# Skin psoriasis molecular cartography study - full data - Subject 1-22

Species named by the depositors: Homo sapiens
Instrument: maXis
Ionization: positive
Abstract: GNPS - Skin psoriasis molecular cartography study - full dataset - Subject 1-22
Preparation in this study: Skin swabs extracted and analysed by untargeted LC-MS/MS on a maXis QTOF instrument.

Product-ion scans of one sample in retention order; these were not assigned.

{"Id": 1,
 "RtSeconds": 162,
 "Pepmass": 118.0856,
 "peaks": [[118.0847, 100], [118.1035, 52]]}

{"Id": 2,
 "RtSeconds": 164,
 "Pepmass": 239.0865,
 "peaks": [[93.0668, 30], [155.9810, 21], [169.0451, 38], [181.0235, 20], [196.9780, 15], [209.2386, 49], [223.1237, 27], [229.8581, 26], [239.0899, 100]]}

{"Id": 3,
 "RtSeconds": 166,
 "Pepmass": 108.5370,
 "peaks": [[86.0047, 19], [89.5075, 27], [96.0145, 14], [97.5144, 20], [98.0137, 14], [98.5115, 100], [98.6722, 6]]}

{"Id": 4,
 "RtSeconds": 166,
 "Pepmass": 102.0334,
 "peaks": [[88.0216, 50], [91.0261, 23], [97.0290, 100]]}

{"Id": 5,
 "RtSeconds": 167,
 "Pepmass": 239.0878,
 "peaks": [[89.0623, 34], [118.9063, 3], [123.1137, 28], [141.0522, 7], [145.0633, 33], [150.0303, 27], [173.9812, 32], [175.0685, 34], [221.1102, 39], [237.1454, 41], [239.0912, 100]]}

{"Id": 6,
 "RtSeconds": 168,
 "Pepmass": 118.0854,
 "peaks": [[101.0201, 16], [118.0861, 100]]}

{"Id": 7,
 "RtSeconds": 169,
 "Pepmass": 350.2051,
 "peaks": [[102.0999, 32], [126.0581, 37], [169.0491, 38], [170.0520, 32], [171.0541, 48], [220.0855, 70], [228.1192, 32], [238.0798, 79], [239.0840, 72], [243.1464, 54], [250.1508, 42], [291.2293, 36], [307.1104, 35], [320.9258, 41], [326.1536, 37], [330.9895, 37], [343.1980, 32], [350.2069, 100]]}

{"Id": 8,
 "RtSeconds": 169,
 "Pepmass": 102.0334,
 "peaks": [[88.0242, 79], [90.5267, 92], [91.5350, 92], [99.5311, 100]]}

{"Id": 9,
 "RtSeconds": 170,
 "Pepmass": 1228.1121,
 "peaks": [[220.0676, 16], [222.0824, 5], [238.0772, 14], [239.0748, 6], [307.1115, 100], [307.1654, 7], [308.1157, 16], [922.0085, 68], [923.0150, 10], [924.0153, 8]]}

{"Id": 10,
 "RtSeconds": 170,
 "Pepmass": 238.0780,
 "peaks": [[86.9604, 44], [87.0253, 51], [88.0800, 37], [90.9767, 40], [127.0331, 27], [133.0975, 46], [169.0385, 46], [214.9476, 16], [221.0586, 27], [238.0791, 100]]}

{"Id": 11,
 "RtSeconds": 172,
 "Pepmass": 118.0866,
 "peaks": [[75.3623, 22], [118.0867, 100]]}

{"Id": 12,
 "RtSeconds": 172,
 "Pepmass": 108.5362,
 "peaks": [[86.0046, 30], [87.0049, 36], [89.5037, 8], [89.9651, 41], [98.5117, 100], [99.8248, 6], [106.4049, 15]]}

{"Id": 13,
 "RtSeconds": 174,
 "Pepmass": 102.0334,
 "peaks": [[86.5438, 17], [88.0233, 48], [90.5257, 95], [91.4818, 29], [97.0273, 77], [98.7155, 33], [99.5305, 100]]}

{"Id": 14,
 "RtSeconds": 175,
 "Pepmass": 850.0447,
 "peaks": [[189.0489, 25], [227.9330, 22], [228.9034, 29], [228.9395, 33], [296.8915, 29], [301.9965, 21], [319.9364, 25], [438.8369, 20], [480.0530, 25], [529.2339, 27], [573.2199, 23], [583.9886, 26], [734.7384, 24], [787.6082, 25], [807.9984, 100], [808.8383, 19], [809.0204, 21], [809.1380, 24]]}

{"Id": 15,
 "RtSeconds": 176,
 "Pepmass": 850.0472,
 "peaks": [[196.8635, 26], [228.9065, 26], [299.9445, 23], [335.0016, 22], [432.9474, 24], [543.9698, 26], [551.0075, 26], [554.0168, 27], [583.9647, 22], [592.0584, 22], [636.9651, 20], [674.7319, 23], [675.9977, 32], [808.0005, 100], [808.0923, 30], [808.9871, 44], [848.1463, 34], [850.0455, 36]]}

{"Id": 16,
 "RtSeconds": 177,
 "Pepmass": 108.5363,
 "peaks": [[89.5093, 40], [96.0086, 34], [98.5122, 100]]}

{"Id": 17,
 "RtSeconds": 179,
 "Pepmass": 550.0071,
 "peaks": [[113.9599, 48], [131.9693, 64], [133.9728, 48], [247.9265, 41], [281.1406, 52], [283.0940, 66], [314.8543, 44], [331.2391, 42], [341.2416, 42], [363.0514, 63], [392.8115, 43], [399.7527, 67], [407.0355, 47], [471.1269, 44], [526.4390, 72], [526.9911, 100], [538.4941, 56], [542.5012, 45]]}

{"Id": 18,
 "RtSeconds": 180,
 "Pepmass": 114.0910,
 "peaks": [[113.0703, 18], [114.0927, 100]]}

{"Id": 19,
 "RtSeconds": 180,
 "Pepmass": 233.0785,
 "peaks": [[153.0920, 46], [155.0661, 50], [163.0077, 47], [184.1798, 5], [197.1676, 26], [198.1291, 48], [205.0555, 31], [208.9941, 30], [217.1010, 57], [217.1215, 12], [233.0805, 100]]}

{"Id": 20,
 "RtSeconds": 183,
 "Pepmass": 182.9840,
 "peaks": [[96.9733, 39], [97.9664, 24], [113.9637, 34], [116.0041, 40], [121.0620, 16], [141.9550, 37], [142.9639, 36], [151.0669, 42], [159.9666, 100]]}

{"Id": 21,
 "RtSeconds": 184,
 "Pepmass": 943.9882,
 "peaks": [[193.1299, 10], [395.4796, 8], [456.8464, 9], [489.1954, 8], [556.5796, 7], [580.7029, 7], [617.6768, 8], [648.9675, 7], [704.0547, 7], [763.5101, 7], [798.4188, 4], [829.3607, 5], [847.0760, 9], [848.8475, 8], [853.7720, 5], [859.1593, 7], [940.9963, 10], [943.9894, 100]]}

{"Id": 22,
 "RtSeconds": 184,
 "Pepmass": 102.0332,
 "peaks": [[79.0169, 100], [88.0237, 85], [89.0248, 89], [89.0642, 14], [89.9500, 43], [97.0262, 75], [97.0419, 81]]}

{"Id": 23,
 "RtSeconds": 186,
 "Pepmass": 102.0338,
 "peaks": [[83.9740, 19], [84.9602, 34], [88.0224, 32], [91.0279, 37], [97.0294, 100]]}

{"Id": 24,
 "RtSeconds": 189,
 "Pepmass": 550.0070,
 "peaks": [[115.9581, 43], [132.9852, 48], [133.9751, 65], [135.9706, 51], [167.9380, 37], [366.9670, 53], [374.2460, 40], [451.8164, 37], [459.9149, 45], [465.7570, 40], [466.0145, 45], [524.4747, 49], [526.9990, 100], [527.9908, 65], [531.4910, 66], [531.5231, 69], [534.4512, 49], [539.0015, 65]]}

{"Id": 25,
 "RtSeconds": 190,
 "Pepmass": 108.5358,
 "peaks": [[87.0049, 29], [97.5183, 45], [98.2086, 27], [98.5104, 100], [98.5438, 10], [98.6307, 20], [98.7847, 10]]}

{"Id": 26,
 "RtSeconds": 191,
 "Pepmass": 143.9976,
 "peaks": [[79.0213, 100], [82.0199, 97], [84.9625, 65], [99.0437, 86], [125.1024, 56], [143.9989, 94]]}

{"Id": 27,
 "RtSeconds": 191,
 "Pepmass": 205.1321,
 "peaks": [[140.9956, 10], [150.9938, 11], [162.1005, 11], [178.1186, 12], [181.9769, 14], [187.0019, 9], [187.1351, 14], [188.0036, 12], [195.0187, 15], [195.0492, 20], [205.1336, 100]]}

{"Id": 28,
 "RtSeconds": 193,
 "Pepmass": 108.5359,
 "peaks": [[97.5125, 10], [98.5124, 100]]}

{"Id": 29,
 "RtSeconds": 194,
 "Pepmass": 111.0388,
 "peaks": [[87.0021, 55], [98.5130, 100], [99.0130, 63], [99.5152, 49], [99.5290, 42], [105.3249, 34], [107.5234, 36], [108.5359, 25]]}

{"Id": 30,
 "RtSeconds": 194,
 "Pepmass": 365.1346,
 "peaks": [[123.0431, 36], [133.0792, 29], [156.1349, 25], [183.1506, 22], [205.0128, 23], [242.1307, 25], [245.9599, 29], [254.2184, 29], [283.1475, 31], [305.1243, 18], [323.0341, 20], [330.9606, 11], [343.2091, 22], [344.2116, 24], [348.8893, 24], [365.1339, 100]]}

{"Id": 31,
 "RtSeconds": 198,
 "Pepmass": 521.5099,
 "peaks": [[124.9513, 29], [178.8899, 44], [249.0530, 39], [338.1089, 34], [358.7912, 20], [397.4745, 36], [404.2368, 20], [404.4766, 12], [404.8445, 17], [459.8894, 35], [473.8665, 33], [481.1428, 52], [498.4883, 86], [499.5027, 40], [500.5473, 53], [507.5018, 100], [509.9984, 35], [519.3792, 48]]}

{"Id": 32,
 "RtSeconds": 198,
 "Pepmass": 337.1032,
 "peaks": [[133.1022, 25], [140.1070, 27], [176.9675, 23], [189.0464, 20], [202.0322, 22], [216.1210, 22], [241.1729, 30], [243.1465, 16], [257.9725, 12], [270.9810, 26], [271.0858, 27], [275.2751, 32], [294.0283, 32], [307.1418, 34], [319.1052, 19], [319.2793, 22], [335.2311, 20], [337.1077, 100]]}

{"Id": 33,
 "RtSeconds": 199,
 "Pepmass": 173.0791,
 "peaks": [[109.1021, 40], [110.0385, 44], [136.0681, 27], [138.0697, 100], [145.0778, 45], [147.0696, 51], [149.9720, 49], [150.0694, 45], [155.1107, 28], [173.0810, 41]]}

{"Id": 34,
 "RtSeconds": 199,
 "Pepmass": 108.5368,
 "peaks": [[87.0050, 26], [90.5942, 23], [95.0120, 20], [96.0108, 23], [97.5145, 14], [98.5119, 100], [99.5291, 21]]}

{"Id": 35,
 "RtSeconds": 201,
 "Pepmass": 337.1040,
 "peaks": [[95.0856, 86], [136.9576, 73], [151.0939, 100], [152.0779, 43], [185.0199, 91], [197.0785, 33], [235.0226, 86], [242.9141, 84], [254.0220, 70], [263.0130, 87], [293.8817, 84], [316.9922, 40], [318.0443, 93]]}

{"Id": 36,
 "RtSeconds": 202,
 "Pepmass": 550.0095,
 "peaks": [[154.9919, 33], [171.0802, 47], [182.9705, 42], [247.9563, 33], [268.9135, 40], [309.1973, 35], [355.1855, 33], [359.2509, 31], [366.1490, 40], [480.1711, 48], [503.7952, 36], [515.1158, 40], [519.5878, 42], [526.9958, 100], [527.4868, 37], [527.9926, 34], [530.0304, 45], [543.9609, 36]]}

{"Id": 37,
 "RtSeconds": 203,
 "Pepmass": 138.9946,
 "peaks": [[96.0165, 100], [98.9528, 60], [102.9676, 82], [116.9655, 82], [120.9790, 69], [124.0552, 85], [128.9856, 76]]}

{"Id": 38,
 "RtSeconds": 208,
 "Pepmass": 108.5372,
 "peaks": [[78.0066, 28], [89.3082, 30], [90.9046, 5], [97.5163, 53], [98.5120, 100], [99.0180, 25]]}

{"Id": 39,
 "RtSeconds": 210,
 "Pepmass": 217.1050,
 "peaks": [[82.9461, 43], [125.0246, 34], [135.0796, 43], [157.0878, 39], [162.0371, 52], [165.0906, 24], [177.0071, 47], [183.1049, 32], [204.1143, 47], [211.0223, 38], [217.1053, 100]]}

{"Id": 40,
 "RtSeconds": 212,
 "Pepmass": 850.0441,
 "peaks": [[155.9909, 27], [214.9157, 22], [247.9594, 27], [249.8978, 25], [311.1509, 22], [319.9241, 27], [344.9386, 20], [360.9221, 24], [515.8199, 27], [521.8560, 21], [527.0003, 19], [543.9702, 19], [581.9971, 30], [646.9233, 21], [757.5344, 23], [807.9975, 100], [808.9982, 42], [850.0541, 34]]}

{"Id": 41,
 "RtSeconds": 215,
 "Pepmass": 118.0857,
 "peaks": [[116.8472, 12], [116.9676, 13], [117.9284, 8], [118.0364, 3], [118.0854, 100]]}

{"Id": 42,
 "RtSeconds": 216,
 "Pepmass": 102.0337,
 "peaks": [[79.0182, 40], [84.9574, 35], [88.0229, 89], [91.8796, 9], [97.0281, 100], [98.1180, 31]]}

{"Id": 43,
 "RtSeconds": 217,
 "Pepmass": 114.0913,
 "peaks": [[91.5445, 35], [114.0921, 100]]}

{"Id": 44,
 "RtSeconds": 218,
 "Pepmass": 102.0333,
 "peaks": [[79.0177, 26], [79.0354, 38], [84.9577, 22], [88.0235, 100], [96.9087, 32], [97.0203, 43], [97.1319, 26]]}

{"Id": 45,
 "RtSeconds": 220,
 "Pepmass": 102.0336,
 "peaks": [[79.0174, 53], [88.0228, 100], [89.0210, 61], [97.0261, 47]]}

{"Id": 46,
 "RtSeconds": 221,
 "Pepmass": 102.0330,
 "peaks": [[79.0168, 52], [88.0245, 68], [97.0270, 100], [97.0771, 13], [97.1124, 14], [100.0309, 64]]}

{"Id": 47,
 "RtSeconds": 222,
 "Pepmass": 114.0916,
 "peaks": [[77.0055, 8], [87.0438, 20], [102.0236, 27], [114.0932, 100]]}

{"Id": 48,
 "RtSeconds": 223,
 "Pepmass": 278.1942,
 "peaks": [[123.0783, 94], [178.0798, 63], [201.0499, 21], [205.0997, 71], [225.1264, 71], [233.1275, 84], [250.8664, 77], [254.9257, 100], [259.9653, 87], [262.0079, 84]]}

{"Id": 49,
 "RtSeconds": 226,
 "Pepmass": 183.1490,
 "peaks": [[80.8770, 25], [113.9613, 36], [124.0396, 31], [125.0335, 30], [132.9692, 39], [137.1344, 30], [141.9626, 35], [143.9950, 28], [150.1375, 26], [151.0621, 35], [156.1400, 65], [157.9735, 34], [159.9678, 62], [159.9888, 29], [161.9690, 28], [177.9791, 31], [180.0191, 29], [183.1509, 100]]}

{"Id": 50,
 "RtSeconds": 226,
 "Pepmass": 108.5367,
 "peaks": [[96.0125, 100], [98.0392, 20], [98.0688, 27], [100.1229, 46]]}

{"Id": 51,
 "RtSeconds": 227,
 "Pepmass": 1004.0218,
 "peaks": [[125.0313, 36], [157.0852, 32], [248.9150, 30], [290.1447, 43], [360.8841, 38], [385.1386, 27], [468.4553, 39], [471.7311, 37], [498.4857, 37], [516.0139, 27], [716.9947, 39], [830.1965, 40], [857.7320, 36], [894.9822, 33], [943.9991, 100], [944.9893, 45], [945.0495, 29], [1001.4369, 50]]}

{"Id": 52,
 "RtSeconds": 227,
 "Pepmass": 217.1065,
 "peaks": [[97.0712, 24], [143.0852, 35], [153.0895, 21], [155.1057, 15], [198.9975, 29], [217.1033, 100]]}

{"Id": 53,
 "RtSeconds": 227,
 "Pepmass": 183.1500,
 "peaks": [[84.9569, 17], [97.0712, 10], [100.0732, 24], [113.9620, 24], [141.9592, 56], [143.9926, 22], [147.0646, 19], [151.0669, 27], [156.1383, 90], [157.1411, 38], [159.9679, 22], [160.0944, 25], [160.9709, 20], [162.0052, 31], [164.0144, 25], [165.1058, 17], [180.0164, 19], [183.1509, 100]]}

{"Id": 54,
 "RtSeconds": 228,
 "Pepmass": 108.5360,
 "peaks": [[77.9978, 48], [98.5141, 100], [99.0120, 48]]}

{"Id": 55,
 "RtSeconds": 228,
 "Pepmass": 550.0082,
 "peaks": [[107.9650, 38], [129.0916, 40], [133.9682, 47], [249.9259, 40], [284.9398, 42], [285.1211, 47], [321.1252, 39], [398.8310, 34], [407.0473, 43], [431.4926, 46], [439.5160, 33], [451.4953, 51], [509.0962, 40], [526.9875, 100], [527.9930, 42], [531.5460, 58], [540.4886, 59], [540.5210, 34]]}

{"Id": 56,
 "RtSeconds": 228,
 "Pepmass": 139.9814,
 "peaks": [[84.9569, 84], [84.9734, 100], [98.9744, 60], [102.9695, 81], [120.9767, 70], [139.9822, 68]]}

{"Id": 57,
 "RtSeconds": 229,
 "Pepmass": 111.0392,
 "peaks": [[79.0248, 66], [87.0049, 50], [88.0222, 100], [97.0262, 52], [98.8914, 41], [99.0154, 67], [105.0273, 40]]}

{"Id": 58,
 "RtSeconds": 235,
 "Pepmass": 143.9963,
 "peaks": [[88.0222, 100], [101.9714, 95], [104.9376, 30], [111.0396, 77], [121.0336, 62], [127.1094, 76], [131.9601, 73], [143.9974, 50]]}

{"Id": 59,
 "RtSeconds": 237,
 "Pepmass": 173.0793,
 "peaks": [[95.0488, 11], [95.0836, 17], [103.0523, 27], [137.0646, 25], [138.0439, 3], [148.9875, 15], [151.9356, 24], [157.0877, 27], [173.0770, 100]]}

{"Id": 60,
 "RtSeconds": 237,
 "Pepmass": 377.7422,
 "peaks": [[80.9503, 25], [84.9588, 34], [143.0923, 52], [177.0838, 36], [178.1144, 49], [184.0908, 40], [202.1093, 46], [236.9219, 14], [258.9312, 35], [266.8765, 9], [267.1689, 37], [322.2628, 54], [332.2203, 27], [344.9237, 43], [345.2413, 27], [371.2154, 53], [376.0443, 40], [377.7460, 100]]}

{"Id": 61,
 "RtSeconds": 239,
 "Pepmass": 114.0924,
 "peaks": [[90.9483, 18], [102.5081, 21], [103.5271, 20], [110.5291, 25], [114.0919, 100]]}

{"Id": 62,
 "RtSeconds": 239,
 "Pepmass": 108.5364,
 "peaks": [[89.5078, 21], [96.0087, 29], [97.5135, 28], [98.5115, 100], [99.6779, 24], [104.5226, 15]]}

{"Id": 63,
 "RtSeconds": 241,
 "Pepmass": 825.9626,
 "peaks": [[165.0217, 41], [187.9655, 40], [241.1358, 45], [242.9668, 43], [339.8916, 38], [345.1159, 39], [378.8987, 47], [382.4516, 71], [454.8643, 36], [454.9279, 46], [456.2942, 36], [476.7792, 34], [544.2344, 34], [554.7474, 39], [628.9382, 34], [786.0028, 40], [806.9743, 46], [825.9666, 100]]}

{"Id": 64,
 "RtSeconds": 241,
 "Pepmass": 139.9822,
 "peaks": [[84.9552, 83], [119.9470, 44], [124.0862, 83], [139.9800, 100]]}

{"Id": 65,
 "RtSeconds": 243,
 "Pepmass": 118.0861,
 "peaks": [[118.0863, 100], [118.1123, 29]]}

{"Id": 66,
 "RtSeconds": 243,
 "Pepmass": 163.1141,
 "peaks": [[79.0194, 30], [83.0474, 24], [103.0492, 29], [105.0293, 27], [126.9682, 37], [127.0936, 31], [131.0459, 29], [135.0957, 39], [149.0578, 26], [163.1138, 100]]}

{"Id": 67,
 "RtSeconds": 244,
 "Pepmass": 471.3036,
 "peaks": [[144.0641, 37], [170.1167, 33], [199.9464, 50], [253.0374, 29], [281.0038, 46], [301.8687, 59], [302.2095, 55], [302.8020, 56], [305.1693, 42], [325.2780, 34], [332.1876, 56], [357.2188, 43], [371.2139, 34], [415.1813, 59], [424.3003, 44], [425.2960, 41], [437.1228, 29], [471.3009, 100]]}

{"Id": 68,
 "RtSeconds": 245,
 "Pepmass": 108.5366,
 "peaks": [[95.3669, 14], [98.5119, 100]]}

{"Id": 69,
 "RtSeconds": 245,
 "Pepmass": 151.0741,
 "peaks": [[89.0603, 100], [97.9911, 50], [107.0888, 38], [131.9715, 13], [132.9760, 45]]}

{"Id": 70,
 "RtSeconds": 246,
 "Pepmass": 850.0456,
 "peaks": [[175.9876, 22], [194.1035, 27], [227.0036, 23], [230.9382, 20], [248.9149, 21], [255.9233, 28], [291.9353, 19], [346.1653, 29], [424.8862, 19], [459.9234, 24], [471.9815, 21], [500.9966, 21], [576.2178, 22], [638.8782, 22], [655.9799, 22], [807.9932, 100], [814.9108, 21], [850.0467, 41]]}

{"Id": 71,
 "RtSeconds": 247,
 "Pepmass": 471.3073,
 "peaks": [[201.9982, 24], [202.1025, 25], [256.1874, 22], [256.8593, 18], [278.8918, 18], [285.1895, 19], [302.1833, 20], [337.1167, 20], [368.2440, 25], [371.2176, 66], [373.2200, 20], [402.8431, 18], [415.2343, 19], [425.2552, 23], [432.1497, 24], [442.3214, 25], [469.0235, 22], [471.3026, 100]]}

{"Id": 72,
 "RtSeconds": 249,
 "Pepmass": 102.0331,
 "peaks": [[79.0172, 76], [88.0228, 100], [97.0331, 36], [100.0335, 20]]}

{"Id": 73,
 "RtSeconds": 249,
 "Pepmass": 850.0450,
 "peaks": [[165.9423, 52], [213.0806, 41], [223.0880, 40], [245.9412, 63], [308.9666, 43], [387.1428, 34], [414.8293, 35], [431.9472, 29], [442.8442, 45], [471.9489, 34], [523.9529, 32], [534.7457, 39], [545.0463, 29], [564.0616, 42], [588.9380, 30], [701.7831, 28], [808.0040, 100], [850.0407, 31]]}

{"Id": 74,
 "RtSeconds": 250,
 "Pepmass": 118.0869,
 "peaks": [[117.0677, 17], [118.0863, 100], [118.1617, 3], [118.2482, 6]]}
